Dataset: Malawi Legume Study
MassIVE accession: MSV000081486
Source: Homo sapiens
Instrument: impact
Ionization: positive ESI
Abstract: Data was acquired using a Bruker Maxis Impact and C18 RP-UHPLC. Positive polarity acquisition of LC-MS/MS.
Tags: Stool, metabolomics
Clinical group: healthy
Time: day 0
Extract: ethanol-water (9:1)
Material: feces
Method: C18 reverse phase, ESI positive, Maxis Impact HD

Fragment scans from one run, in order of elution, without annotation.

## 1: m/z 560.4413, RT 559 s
Peak m/z: 90.9754; 151.1452; 172.0194; 226.9294; 226.9481; 252.2697; 264.2668; 282.2755; 284.8274; 301.1078; 343.7712; 431.2836; 539.5210; 544.5168
Int.: 0.32; 0.18; 0.19; 0.21; 0.28; 0.23; 1.00; 0.47; 0.19; 0.19; 0.26; 0.22; 0.19; 0.29

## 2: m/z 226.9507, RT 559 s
Peak m/z: 90.9770; 145.9497; 158.9651; 161.9677; 175.0418; 184.0477; 184.0792; 184.9775
Int.: 0.98; 0.08; 1.00; 0.18; 0.06; 0.05; 0.07; 0.06

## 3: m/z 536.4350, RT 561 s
Peak m/z: 119.0835; 137.1317; 159.1180; 171.1161; 176.1541; 177.1644; 189.1631; 194.1091; 209.1324; 282.2796; 283.2780; 444.3784; 445.3818; 536.4379
Int.: 0.14; 0.18; 0.27; 0.31; 0.16; 0.20; 0.17; 0.17; 0.30; 0.29; 0.22; 0.39; 0.39; 1.00

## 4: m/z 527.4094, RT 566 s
Peak m/z: 190.9028; 227.1096; 245.1469; 264.2756; 325.0016; 327.2298; 328.2336; 462.0237; 524.3394; 524.6089; 525.2272; 525.2914; 525.3455; 527.4053
Int.: 0.14; 0.18; 0.21; 0.06; 0.08; 0.52; 0.08; 0.07; 0.09; 0.13; 0.09; 0.17; 0.13; 1.00

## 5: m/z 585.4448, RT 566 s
Peak m/z: 97.1002; 115.9682; 250.8648; 283.2609; 327.2270; 439.2608; 538.3651; 582.3694; 583.3724; 583.4166; 583.5438; 583.8723; 583.9248; 585.4523
Int.: 0.23; 0.20; 0.20; 0.30; 0.19; 0.26; 0.22; 0.67; 0.24; 0.19; 0.21; 0.28; 0.19; 1.00

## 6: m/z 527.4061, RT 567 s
Peak m/z: 101.0724; 245.1499; 250.2638; 284.2015; 327.2293; 328.2263; 387.2022; 392.0310; 441.2365; 485.2703; 524.5895; 524.8228; 525.3574; 527.4028
Int.: 0.06; 0.43; 0.10; 0.06; 0.31; 0.08; 0.06; 0.07; 0.06; 0.07; 0.06; 0.07; 0.23; 1.00

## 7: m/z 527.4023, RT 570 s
Peak m/z: 123.1140; 144.9159; 146.9144; 162.9096; 171.0000; 245.1509; 246.1282; 273.1788; 327.2270; 328.1886; 328.2300; 406.2545; 525.4506; 527.4058
Int.: 0.05; 0.05; 0.07; 0.13; 0.06; 0.28; 0.06; 0.05; 0.53; 0.07; 0.08; 0.06; 0.07; 1.00

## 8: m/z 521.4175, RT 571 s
Peak m/z: 78.8752; 82.9455; 190.9037; 211.1265; 285.1412; 291.9756; 307.1531; 361.2644; 455.1827; 482.3054; 496.8191; 518.5225; 519.2508; 521.4157
Int.: 0.18; 0.14; 0.15; 0.15; 0.17; 0.15; 0.15; 0.15; 0.13; 0.15; 0.16; 0.13; 0.18; 1.00

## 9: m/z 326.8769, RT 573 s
Peak m/z: 90.9765; 158.9650; 190.9002; 190.9617; 208.9110; 230.8890; 233.8908; 245.8627; 258.8961; 261.8953; 263.8898; 281.9001; 310.2489; 325.1654
Int.: 1.00; 0.60; 0.16; 0.06; 0.12; 0.08; 0.06; 0.06; 0.07; 0.09; 0.07; 0.10; 0.08; 0.08

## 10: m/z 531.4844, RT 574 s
Peak m/z: 90.9753; 95.0842; 137.1005; 169.1058; 185.1471; 226.9520; 253.0311; 260.9017; 277.1473; 303.2416; 363.8851; 436.9410; 523.9470; 531.4873
Int.: 0.15; 0.05; 0.06; 0.04; 0.05; 0.05; 0.04; 0.04; 0.04; 0.04; 0.04; 0.04; 0.05; 1.00

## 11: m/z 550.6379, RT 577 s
Peak m/z: 80.9493; 158.9658; 171.9370; 216.9279; 243.2236; 273.1809; 274.1817; 296.3321; 298.3462; 299.3540; 304.7000; 325.2126; 326.2162; 550.6298
Int.: 0.02; 0.01; 0.01; 0.01; 0.02; 0.17; 0.02; 0.03; 0.09; 0.03; 0.01; 0.26; 0.02; 1.00

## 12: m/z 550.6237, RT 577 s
Peak m/z: 270.2576; 273.1817; 274.1809; 291.1888; 295.1278; 296.3293; 298.3480; 299.3524; 325.2117; 326.2156; 457.1877; 544.7793; 548.6194; 550.6277
Int.: 0.01; 0.19; 0.03; 0.02; 0.01; 0.01; 0.08; 0.04; 0.34; 0.05; 0.01; 0.01; 0.02; 1.00

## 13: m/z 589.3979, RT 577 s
Peak m/z: 80.9485; 181.0867; 184.8840; 264.1891; 264.2682; 269.0994; 273.1783; 325.2159; 326.2037; 352.9032; 531.4364; 553.4189; 554.4149; 587.5488
Int.: 0.10; 0.09; 0.07; 0.06; 0.10; 0.06; 0.09; 0.15; 0.06; 0.08; 0.07; 0.69; 0.10; 1.00

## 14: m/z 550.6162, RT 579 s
Peak m/z: 158.9625; 192.9984; 211.0302; 216.9214; 221.1074; 273.1790; 296.3444; 298.3482; 299.3548; 325.2094; 477.7933; 547.5076; 548.0641; 548.2413
Int.: 0.10; 0.10; 0.08; 0.15; 0.08; 0.33; 0.11; 1.00; 0.23; 0.22; 0.10; 0.09; 0.08; 0.09

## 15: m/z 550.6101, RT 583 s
Peak m/z: 226.9487; 245.0873; 268.2641; 282.2776; 298.3480; 299.3509; 307.1418; 325.2541; 387.2934; 493.4125; 502.3310; 547.3573; 547.4014; 547.7387
Int.: 0.16; 0.13; 0.15; 0.15; 1.00; 0.27; 0.13; 0.14; 0.14; 0.13; 0.19; 0.14; 0.13; 0.13

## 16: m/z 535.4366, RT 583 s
Peak m/z: 181.1273; 235.1061; 236.2320; 252.2712; 264.2384; 264.2707; 265.2688; 282.2752; 502.5047; 520.5122; 521.5157; 532.3920; 533.3979; 535.4337
Int.: 0.08; 0.13; 0.16; 0.24; 0.10; 1.00; 0.27; 0.25; 0.12; 0.47; 0.17; 0.11; 0.12; 0.96

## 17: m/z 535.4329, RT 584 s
Peak m/z: 135.1126; 252.2702; 264.2673; 265.2728; 282.2761; 497.3015; 502.4997; 520.5060; 521.5203; 532.4653; 532.4918; 533.2280; 533.3688; 535.4301
Int.: 0.04; 0.08; 1.00; 0.25; 0.18; 0.05; 0.16; 0.35; 0.09; 0.05; 0.05; 0.04; 0.05; 0.70

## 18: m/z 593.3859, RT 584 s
Peak m/z: 80.9476; 82.9438; 101.0929; 157.1221; 195.0985; 341.0928; 366.2690; 383.2181; 525.8386; 535.1729; 535.4301; 578.5978; 590.4833; 591.3913
Int.: 1.00; 0.67; 0.09; 0.10; 0.11; 0.09; 0.09; 0.09; 0.09; 0.10; 0.16; 0.11; 0.33; 0.10

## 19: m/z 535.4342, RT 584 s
Peak m/z: 236.2368; 252.2698; 264.2686; 265.2744; 282.2791; 502.5016; 520.5114; 521.5145; 533.3748; 535.4337
Int.: 0.05; 0.12; 1.00; 0.13; 0.24; 0.08; 0.37; 0.05; 0.04; 0.44

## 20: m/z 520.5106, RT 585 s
Peak m/z: 236.2489; 237.2423; 242.1962; 252.2678; 255.2532; 264.2202; 264.2706; 265.2702; 270.3125; 282.2852; 502.4936; 517.3695; 518.3331; 520.5143
Int.: 0.08; 0.07; 0.08; 0.18; 0.10; 0.08; 1.00; 0.18; 0.10; 0.10; 0.06; 0.11; 0.07; 0.97

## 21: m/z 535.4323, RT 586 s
Peak m/z: 236.2366; 252.2703; 253.2711; 256.2682; 264.2695; 265.2725; 282.2785; 283.2860; 490.4930; 502.5083; 520.5095; 521.5169; 532.4815; 535.4319
Int.: 0.02; 0.10; 0.03; 0.04; 1.00; 0.15; 0.13; 0.03; 0.03; 0.05; 0.42; 0.10; 0.02; 0.16

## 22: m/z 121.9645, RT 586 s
Peak m/z: 79.0566; 82.0670; 93.0451; 121.9660
Int.: 0.10; 0.11; 0.10; 1.00

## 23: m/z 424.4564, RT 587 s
Peak m/z: 85.0293; 138.1347; 153.1283; 178.9966; 184.1297; 190.0258; 200.2004; 218.9178; 227.9505; 252.8703; 286.9814; 378.8351; 422.2314; 424.4524
Int.: 0.08; 0.05; 0.05; 0.05; 0.05; 0.05; 0.08; 0.05; 0.05; 0.07; 0.11; 0.05; 0.06; 1.00

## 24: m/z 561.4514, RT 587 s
Peak m/z: 90.9782; 158.9613; 226.9507; 252.2716; 264.2715; 282.2776; 310.3103; 528.5129; 546.5347; 547.5200; 559.3834; 559.4400; 559.5188; 561.4489
Int.: 0.10; 0.13; 0.10; 0.21; 1.00; 0.26; 0.13; 0.15; 0.54; 0.13; 0.55; 0.10; 0.79; 0.63

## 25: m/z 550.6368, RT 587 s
Peak m/z: 218.9252; 273.1877; 296.3387; 298.3518; 299.3500; 317.2107; 367.0399; 425.9106; 546.5451; 547.2499; 547.4303; 547.5447; 548.4455; 550.6314
Int.: 0.01; 0.01; 0.01; 0.11; 0.01; 0.01; 0.01; 0.01; 0.01; 0.01; 0.01; 0.01; 0.01; 1.00

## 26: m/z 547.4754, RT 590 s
Peak m/z: 195.0969; 227.1285; 232.1082; 281.1461; 288.2364; 298.3499; 299.3607; 365.1234; 395.6515; 429.0948; 489.3154; 545.3681; 545.4043; 545.4952
Int.: 0.11; 0.11; 0.11; 0.11; 0.10; 1.00; 0.11; 0.10; 0.16; 0.15; 0.10; 0.22; 0.15; 0.10

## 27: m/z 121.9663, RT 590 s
Peak m/z: 121.9647; 122.0724; 122.0979
Int.: 1.00; 0.16; 0.39

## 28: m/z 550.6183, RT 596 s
Peak m/z: 87.0450; 117.9878; 120.9906; 158.9622; 195.1269; 203.1065; 219.1423; 248.9991; 298.3477; 299.3446; 383.1159; 507.3954; 516.5329; 548.6166
Int.: 0.09; 0.09; 0.10; 0.17; 0.11; 0.09; 0.11; 0.09; 1.00; 0.09; 0.10; 0.13; 0.11; 0.10

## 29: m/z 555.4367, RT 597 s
Peak m/z: 123.1165; 216.9240; 226.9539; 273.1799; 327.2265; 328.2299; 485.9286; 551.6269; 552.6353; 553.2823; 553.3484; 553.6296; 553.8513; 555.4344
Int.: 0.05; 0.06; 0.05; 0.21; 0.31; 0.03; 0.04; 0.09; 0.29; 0.05; 0.21; 0.09; 0.06; 1.00

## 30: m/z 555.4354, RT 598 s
Peak m/z: 90.9791; 101.0709; 226.9528; 273.1785; 274.1879; 299.1958; 327.2279; 328.2301; 517.0078; 552.6351; 553.3384; 553.6288; 553.8448; 555.4351
Int.: 0.04; 0.03; 0.03; 0.17; 0.04; 0.03; 0.24; 0.05; 0.02; 0.15; 0.11; 0.03; 0.04; 1.00
